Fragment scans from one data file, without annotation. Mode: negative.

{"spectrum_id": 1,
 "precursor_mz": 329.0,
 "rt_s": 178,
 "MZ": [54.1, 55.6, 57.3, 57.5, 63.6, 104.8, 170.9, 215.7, 215.7, 304.3],
 "rel_int": [1836, 2737, 2037, 2332, 2142, 2217, 2651, 5825, 10000, 3135]}

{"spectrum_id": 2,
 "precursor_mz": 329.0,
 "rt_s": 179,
 "MZ": [87.0, 87.4, 130.9, 150.4, 166.2, 215.7, 215.7, 232.5, 321.2],
 "rel_int": [2666, 2908, 3091, 3533, 3533, 9131, 10000, 3296, 3074]}

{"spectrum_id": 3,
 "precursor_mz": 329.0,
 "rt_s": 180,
 "MZ": [78.8, 88.6, 94.3, 95.2, 198.2, 220.2, 284.8],
 "rel_int": [5264, 4897, 4185, 5586, 5063, 10000, 5264]}

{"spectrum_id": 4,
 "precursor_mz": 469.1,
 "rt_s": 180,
 "MZ": [151.0, 217.0, 271.1],
 "rel_int": [929, 403, 10000]}

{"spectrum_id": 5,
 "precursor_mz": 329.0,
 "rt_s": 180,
 "MZ": [54.7, 55.4, 76.6, 113.7, 186.8, 220.2, 220.3],
 "rel_int": [8911, 8330, 8555, 9229, 9473, 10000, 8950]}

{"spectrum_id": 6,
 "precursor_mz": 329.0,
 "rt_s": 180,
 "MZ": [54.7, 65.2, 103.5, 270.8, 277.5],
 "rel_int": [8296, 8569, 10000, 7866, 8569]}

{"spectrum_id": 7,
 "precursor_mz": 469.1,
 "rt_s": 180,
 "MZ": [57.8, 63.0, 65.0, 83.0, 90.3, 93.0, 107.0, 108.0, 119.0, 136.0, 151.0, 164.0, 177.0, 220.2, 228.8, 396.2, 423.0, 429.2, 448.3],
 "rel_int": [610, 684, 2368, 1143, 432, 1831, 3613, 941, 10000, 858, 9341, 991, 936, 688, 519, 478, 546, 492, 585]}

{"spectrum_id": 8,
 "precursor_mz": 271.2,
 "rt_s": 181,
 "MZ": [66.6, 79.6, 93.0, 104.6, 106.0, 109.1, 119.0, 120.9, 125.1, 128.8, 129.1, 135.4, 141.8, 151.0, 177.0, 191.1, 217.9, 217.9, 244.0, 271.1, 271.2, 271.2],
 "rel_int": [425, 422, 596, 454, 478, 553, 2981, 454, 750, 500, 531, 433, 421, 10000, 560, 631, 620, 679, 486, 5024, 4526, 521]}

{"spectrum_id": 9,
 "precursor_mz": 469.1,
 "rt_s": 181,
 "MZ": [93.0, 95.3, 119.0, 144.9, 151.0, 167.8, 177.0, 217.9, 218.0, 263.5, 271.1, 303.8, 347.1, 374.5],
 "rel_int": [336, 257, 1313, 260, 6177, 286, 1014, 258, 1078, 222, 10000, 229, 285, 244]}

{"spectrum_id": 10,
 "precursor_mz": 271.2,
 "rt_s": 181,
 "MZ": [70.2, 93.0, 98.9, 107.0, 107.6, 119.0, 125.1, 151.0, 220.2, 271.2],
 "rel_int": [1078, 1415, 1238, 4036, 975, 9385, 2343, 10000, 1288, 1470]}

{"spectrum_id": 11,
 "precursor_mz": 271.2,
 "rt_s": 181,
 "MZ": [60.4, 60.6, 63.0, 65.0, 83.0, 91.8, 93.0, 107.0, 119.0, 151.0, 220.2, 254.7],
 "rel_int": [956, 922, 1506, 3303, 1508, 854, 1127, 3833, 10000, 2052, 1241, 987]}

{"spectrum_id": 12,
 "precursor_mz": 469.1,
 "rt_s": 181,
 "MZ": [58.5, 70.5, 75.3, 151.0, 153.1, 186.9, 217.0, 238.7, 255.7, 271.1, 307.3],
 "rel_int": [237, 220, 223, 836, 234, 240, 1003, 217, 297, 10000, 237]}

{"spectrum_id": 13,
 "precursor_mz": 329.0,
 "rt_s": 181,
 "MZ": [51.8, 105.8, 105.8, 111.4, 113.0, 136.3, 144.4, 219.6, 253.7],
 "rel_int": [7983, 6631, 8315, 7827, 9385, 10000, 8408, 7979, 7852]}

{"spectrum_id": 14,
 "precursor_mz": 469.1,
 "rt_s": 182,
 "MZ": [74.3, 74.6, 93.0, 119.0, 146.3, 151.0, 177.0, 218.2, 220.2, 271.1, 367.9],
 "rel_int": [369, 432, 421, 747, 421, 5894, 632, 398, 434, 10000, 447]}

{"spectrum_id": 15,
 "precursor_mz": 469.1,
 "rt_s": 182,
 "MZ": [57.7, 98.9, 208.2, 216.1, 217.0, 217.0, 229.4, 271.1, 277.0, 296.5, 337.6, 353.8],
 "rel_int": [367, 385, 303, 385, 523, 804, 345, 10000, 344, 374, 396, 370]}

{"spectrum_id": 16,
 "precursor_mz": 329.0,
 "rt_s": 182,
 "MZ": [53.2, 55.9, 67.1, 72.4, 72.9, 73.1, 81.8, 191.5, 220.2],
 "rel_int": [4746, 4641, 6167, 5811, 5254, 6138, 5806, 5327, 10000]}

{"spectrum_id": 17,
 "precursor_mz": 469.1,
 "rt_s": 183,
 "MZ": [135.8, 215.7, 271.1, 300.9, 320.1, 382.6, 409.9],
 "rel_int": [358, 2173, 10000, 355, 402, 416, 367]}

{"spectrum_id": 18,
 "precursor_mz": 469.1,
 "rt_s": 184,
 "MZ": [60.4, 65.7, 66.2, 70.8, 79.0, 84.1, 93.0, 119.0, 151.0, 198.1, 271.1, 405.1, 429.6, 460.5],
 "rel_int": [595, 532, 535, 632, 578, 608, 617, 801, 5659, 609, 10000, 624, 704, 656]}

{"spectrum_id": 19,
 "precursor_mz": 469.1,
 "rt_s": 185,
 "MZ": [64.5, 78.4, 85.7, 88.6, 107.0, 108.0, 119.0, 151.0, 200.6, 220.3],
 "rel_int": [1395, 1382, 1321, 1631, 2803, 1605, 10000, 7500, 1526, 2759]}

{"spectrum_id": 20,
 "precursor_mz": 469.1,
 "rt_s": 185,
 "MZ": [69.6, 124.4, 150.7, 215.7, 271.1, 357.5],
 "rel_int": [474, 584, 656, 3860, 10000, 551]}

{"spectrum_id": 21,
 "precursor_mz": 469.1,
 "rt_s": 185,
 "MZ": [60.1, 69.0, 114.6, 125.4, 151.0, 177.0, 220.2, 271.1],
 "rel_int": [1063, 1219, 1278, 1311, 5298, 1367, 1543, 10000]}

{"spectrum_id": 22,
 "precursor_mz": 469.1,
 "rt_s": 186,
 "MZ": [70.9, 87.6, 107.0, 118.1, 119.0, 151.0, 220.3, 349.3, 408.6],
 "rel_int": [4780, 5293, 7881, 4219, 10000, 9146, 5938, 5654, 4529]}

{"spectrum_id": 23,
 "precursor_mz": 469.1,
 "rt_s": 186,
 "MZ": [59.0, 68.5, 69.9, 76.2, 151.0, 215.6, 215.7, 240.6, 271.1, 304.3, 378.9, 431.3],
 "rel_int": [1028, 1197, 1116, 1022, 1250, 2788, 5933, 1080, 10000, 1852, 1266, 1168]}

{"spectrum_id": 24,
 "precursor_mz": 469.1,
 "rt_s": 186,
 "MZ": [73.8, 92.6, 99.0, 126.8, 149.3, 151.0, 220.2, 220.3, 271.1, 382.0],
 "rel_int": [1447, 1465, 1459, 1407, 1357, 5742, 1371, 1791, 10000, 1674]}

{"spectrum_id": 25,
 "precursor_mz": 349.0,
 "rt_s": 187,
 "MZ": [57.3, 65.9, 88.8, 89.9, 100.3, 101.0, 107.5, 138.2, 191.0],
 "rel_int": [5103, 5225, 5010, 6353, 5557, 6787, 5415, 5630, 10000]}

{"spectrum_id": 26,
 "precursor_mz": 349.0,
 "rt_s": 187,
 "MZ": [65.3, 68.4, 97.5, 132.3, 162.2, 220.2, 305.4],
 "rel_int": [7998, 7520, 8262, 9351, 8398, 10000, 8779]}

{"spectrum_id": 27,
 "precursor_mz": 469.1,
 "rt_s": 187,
 "MZ": [54.6, 57.3, 87.0, 117.1, 123.3, 128.1, 135.5, 215.6, 215.7, 259.9, 271.1, 304.3, 381.6],
 "rel_int": [1051, 1169, 1188, 1091, 1035, 1105, 1012, 3738, 3296, 1143, 10000, 1580, 1074]}

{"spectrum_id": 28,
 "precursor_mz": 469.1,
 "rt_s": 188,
 "MZ": [67.4, 92.2, 105.6, 113.0, 171.4, 176.0, 215.6, 215.7, 271.1, 293.2],
 "rel_int": [1104, 1334, 1093, 1157, 1293, 1241, 5503, 3369, 10000, 1075]}

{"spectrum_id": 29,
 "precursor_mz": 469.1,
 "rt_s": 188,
 "MZ": [68.9, 82.1, 107.8, 151.0, 156.4, 178.1, 186.9, 194.4, 266.6, 271.1, 272.2],
 "rel_int": [1553, 1573, 1542, 2729, 1815, 1912, 1464, 1545, 1549, 10000, 1621]}

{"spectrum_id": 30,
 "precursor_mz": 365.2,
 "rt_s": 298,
 "MZ": [58.0, 96.0, 96.1, 114.0, 131.0, 155.0, 173.1, 216.6, 216.6, 304.3, 329.2],
 "rel_int": [2600, 6782, 1536, 6387, 10000, 3430, 2285, 7031, 1947, 1603, 6353]}

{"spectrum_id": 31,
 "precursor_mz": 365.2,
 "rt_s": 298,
 "MZ": [58.0, 58.8, 68.4, 70.0, 96.0, 103.8, 113.0, 114.0, 131.0, 155.0, 220.2],
 "rel_int": [3418, 1317, 1228, 3164, 5337, 1337, 1511, 3052, 10000, 5342, 1849]}

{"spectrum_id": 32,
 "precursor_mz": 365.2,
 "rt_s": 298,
 "MZ": [50.5, 53.1, 57.3, 58.0, 70.0, 77.3, 93.4, 96.0, 96.3, 113.0, 131.0, 220.2],
 "rel_int": [1310, 1448, 1520, 10000, 2546, 1543, 1385, 2190, 1514, 2462, 1431, 2837]}

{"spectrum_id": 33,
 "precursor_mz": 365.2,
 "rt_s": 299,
 "MZ": [58.0, 70.0, 87.9, 96.0, 129.1, 131.0, 150.4, 155.0, 216.6, 254.2, 314.7, 329.2],
 "rel_int": [3530, 2046, 1505, 7109, 1571, 10000, 1560, 8691, 9531, 1820, 1729, 2402]}

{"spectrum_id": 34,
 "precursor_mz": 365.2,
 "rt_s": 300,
 "MZ": [51.1, 58.0, 65.2, 70.0, 96.0, 102.8, 110.5, 113.0, 114.0, 131.0, 200.7, 220.2, 331.2],
 "rel_int": [2561, 10000, 2156, 3684, 2053, 2084, 2400, 5044, 2588, 3152, 2294, 3887, 2539]}

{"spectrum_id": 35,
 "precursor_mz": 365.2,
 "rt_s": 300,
 "MZ": [60.0, 70.0, 79.1, 96.0, 101.1, 103.5, 103.6, 113.5, 114.0, 129.1, 131.0, 135.7, 155.0, 165.1, 173.1, 209.6, 216.6, 233.8, 296.1, 329.2, 331.3],
 "rel_int": [1520, 1710, 1494, 6963, 1875, 1622, 1442, 2025, 3972, 1592, 10000, 1780, 7788, 1516, 1761, 1532, 9194, 2051, 2362, 2983, 1664]}

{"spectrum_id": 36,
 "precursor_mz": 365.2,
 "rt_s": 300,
 "MZ": [50.2, 58.0, 63.7, 70.0, 96.0, 113.0, 114.0, 118.8, 131.0, 220.2, 247.5, 273.7],
 "rel_int": [2247, 8599, 2142, 2769, 4109, 2710, 5132, 2400, 10000, 2573, 2426, 2428]}

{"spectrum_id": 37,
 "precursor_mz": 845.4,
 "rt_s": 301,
 "MZ": [101.2, 105.1, 108.8, 133.6, 198.3, 216.6, 260.7, 288.9, 335.5, 577.8],
 "rel_int": [2225, 2102, 1881, 2026, 1842, 10000, 1859, 2202, 2029, 2257]}

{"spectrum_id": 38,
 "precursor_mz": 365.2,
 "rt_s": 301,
 "MZ": [52.4, 58.0, 85.3, 96.0, 114.0, 129.1, 131.0, 155.0, 173.1, 201.2, 246.1, 297.4],
 "rel_int": [1448, 2140, 1414, 5811, 2290, 2292, 10000, 7002, 1952, 1708, 1716, 1669]}

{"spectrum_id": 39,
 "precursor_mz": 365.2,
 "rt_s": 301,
 "MZ": [56.6, 58.0, 70.0, 96.0, 114.0, 131.0, 151.7, 155.0, 215.7, 220.2, 248.0, 311.8, 314.1],
 "rel_int": [2343, 4485, 5483, 9229, 4626, 10000, 2749, 2820, 2576, 4268, 2600, 2620, 2465]}

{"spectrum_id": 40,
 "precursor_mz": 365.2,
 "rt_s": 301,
 "MZ": [58.0, 67.7, 70.0, 80.9, 84.6, 96.0, 113.0, 114.0, 137.9, 220.2],
 "rel_int": [10000, 1675, 4502, 1637, 1588, 2218, 4138, 3325, 1831, 2998]}

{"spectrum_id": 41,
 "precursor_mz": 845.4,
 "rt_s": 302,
 "MZ": [67.5, 82.6, 85.3, 110.9, 196.4, 220.2, 227.1, 257.6, 317.6],
 "rel_int": [5146, 6562, 5620, 5620, 6680, 10000, 6421, 5894, 6089]}

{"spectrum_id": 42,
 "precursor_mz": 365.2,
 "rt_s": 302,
 "MZ": [54.9, 58.0, 70.0, 77.3, 96.0, 114.0, 131.0, 155.0, 162.0, 173.1, 180.3, 216.5, 216.6, 329.2],
 "rel_int": [1660, 1898, 2035, 1671, 3782, 3206, 10000, 4346, 1750, 2192, 2043, 3567, 4224, 2078]}

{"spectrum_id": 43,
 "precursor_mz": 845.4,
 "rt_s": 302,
 "MZ": [116.1, 136.7, 137.6, 159.6, 162.7, 216.9, 220.2, 220.2, 220.3, 225.9, 245.4, 702.0],
 "rel_int": [5459, 6431, 5508, 5781, 5381, 5532, 6235, 10000, 6226, 7314, 6899, 7397]}

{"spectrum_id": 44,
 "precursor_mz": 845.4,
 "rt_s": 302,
 "MZ": [60.4, 161.7, 171.0, 220.2, 270.1, 298.1, 310.2],
 "rel_int": [7578, 7295, 7964, 9995, 7793, 7983, 10000]}

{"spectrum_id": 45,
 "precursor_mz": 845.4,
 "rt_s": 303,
 "MZ": [92.8, 96.4, 97.7, 106.0, 114.1, 179.8, 215.6, 216.6, 304.3, 458.0, 617.3],
 "rel_int": [1548, 1891, 1975, 2041, 2004, 1709, 1873, 10000, 2263, 2058, 2051]}

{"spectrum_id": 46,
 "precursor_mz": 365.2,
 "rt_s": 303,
 "MZ": [58.0, 73.1, 80.2, 93.3, 94.3, 96.0, 102.8, 131.0, 155.0, 298.3],
 "rel_int": [8560, 6846, 8887, 7051, 7305, 9033, 7573, 10000, 7627, 7119]}

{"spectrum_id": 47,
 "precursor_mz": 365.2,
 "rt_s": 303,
 "MZ": [50.1, 52.2, 56.3, 58.0, 73.4, 93.4, 125.1, 127.6, 159.7, 273.6],
 "rel_int": [7666, 10000, 7529, 9072, 7725, 8081, 8584, 8452, 8052, 8784]}

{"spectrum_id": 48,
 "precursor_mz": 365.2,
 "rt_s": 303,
 "MZ": [56.3, 67.9, 86.7, 96.0, 131.0, 220.2, 246.9, 329.2],
 "rel_int": [4663, 5889, 5142, 6870, 10000, 9009, 5698, 8862]}

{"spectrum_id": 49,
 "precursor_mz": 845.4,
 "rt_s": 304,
 "MZ": [69.7, 81.3, 122.2, 173.5, 220.2, 372.3, 442.3],
 "rel_int": [4890, 4258, 3794, 4077, 10000, 4397, 5317]}

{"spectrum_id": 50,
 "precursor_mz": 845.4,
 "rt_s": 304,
 "MZ": [84.3, 136.5, 138.3, 144.1, 173.8, 197.7, 216.6, 228.1, 283.3, 296.8, 304.3, 306.4],
 "rel_int": [1851, 1975, 2129, 1956, 1851, 1893, 10000, 2000, 1936, 1898, 1929, 1877]}

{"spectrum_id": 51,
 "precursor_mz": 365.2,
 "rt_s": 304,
 "MZ": [60.1, 88.2, 107.6, 114.0, 147.7, 158.5, 220.2],
 "rel_int": [5015, 5381, 6743, 6826, 6123, 5562, 10000]}

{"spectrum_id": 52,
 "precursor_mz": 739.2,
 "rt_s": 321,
 "MZ": [54.7, 71.3, 103.7, 129.1, 220.2, 255.0, 284.0, 297.0, 299.1, 352.1, 353.1, 583.7],
 "rel_int": [604, 686, 722, 629, 966, 1053, 872, 758, 755, 994, 10000, 708]}

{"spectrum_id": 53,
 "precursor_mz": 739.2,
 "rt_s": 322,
 "MZ": [56.2, 58.4, 83.2, 131.6, 183.7, 189.9, 220.2, 255.0, 375.7, 724.0],
 "rel_int": [5449, 6133, 6650, 6245, 6865, 6250, 10000, 7837, 6074, 6416]}

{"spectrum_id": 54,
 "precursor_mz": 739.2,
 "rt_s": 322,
 "MZ": [70.6, 90.7, 92.8, 107.6, 304.3, 353.1, 372.1, 451.1, 552.7],
 "rel_int": [795, 950, 863, 934, 1475, 10000, 907, 910, 938]}

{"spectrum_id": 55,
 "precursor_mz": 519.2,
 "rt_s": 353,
 "MZ": [67.7, 85.6, 110.4, 114.5, 133.9, 159.1, 161.0, 218.1, 220.2, 246.1, 247.1, 255.2, 319.6],
 "rel_int": [409, 404, 487, 441, 456, 426, 1516, 4646, 715, 2214, 10000, 515, 501]}

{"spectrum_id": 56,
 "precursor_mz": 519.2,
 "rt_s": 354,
 "MZ": [54.8, 60.2, 70.4, 75.4, 100.6, 108.6, 111.1, 161.0, 190.0, 198.8, 203.1, 220.2, 247.1, 247.3],
 "rel_int": [1411, 1298, 1212, 1337, 1251, 1367, 1277, 10000, 2759, 1205, 1553, 1549, 7007, 1381]}

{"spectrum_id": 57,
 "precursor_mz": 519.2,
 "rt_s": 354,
 "MZ": [78.1, 80.4, 107.3, 204.1, 215.3, 218.1, 245.8, 246.1, 247.1, 304.3, 439.2, 473.5],
 "rel_int": [662, 703, 956, 843, 5376, 972, 814, 3923, 10000, 752, 2776, 731]}

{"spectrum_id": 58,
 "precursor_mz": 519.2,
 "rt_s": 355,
 "MZ": [51.8, 60.0, 81.8, 111.9, 126.4, 161.0, 170.0, 182.7, 218.1, 220.2, 246.1, 247.1, 497.8],
 "rel_int": [1160, 1149, 1311, 1227, 1190, 1968, 1338, 1261, 1829, 1260, 1401, 10000, 1144]}

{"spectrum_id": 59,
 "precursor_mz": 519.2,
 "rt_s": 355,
 "MZ": [55.6, 66.7, 80.3, 97.2, 103.6, 121.0, 161.0, 190.0, 220.6, 247.1, 265.3, 362.3],
 "rel_int": [5347, 4651, 5137, 5215, 5342, 5552, 10000, 5562, 7217, 7866, 5957, 6025]}

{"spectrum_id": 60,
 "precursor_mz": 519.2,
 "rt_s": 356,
 "MZ": [87.6, 87.7, 104.0, 116.2, 116.6, 175.2, 218.1, 246.1, 247.1, 298.4],
 "rel_int": [899, 1143, 976, 969, 983, 967, 2128, 1459, 10000, 1049]}

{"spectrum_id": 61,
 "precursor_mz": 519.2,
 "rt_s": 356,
 "MZ": [50.1, 80.1, 82.9, 92.6, 154.4, 220.2, 224.9],
 "rel_int": [5322, 5054, 4971, 6079, 5977, 10000, 5449]}

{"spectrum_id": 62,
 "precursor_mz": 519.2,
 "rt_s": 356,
 "MZ": [67.6, 68.0, 80.5, 99.5, 153.8, 220.2, 229.9, 246.1, 247.1, 366.6],
 "rel_int": [4878, 4910, 5171, 6079, 5308, 9951, 5127, 6519, 10000, 5347]}

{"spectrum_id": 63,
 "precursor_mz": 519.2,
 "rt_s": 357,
 "MZ": [59.1, 65.8, 213.5, 218.1, 220.2, 247.1, 450.2],
 "rel_int": [4028, 3770, 4819, 4849, 7031, 10000, 4226]}
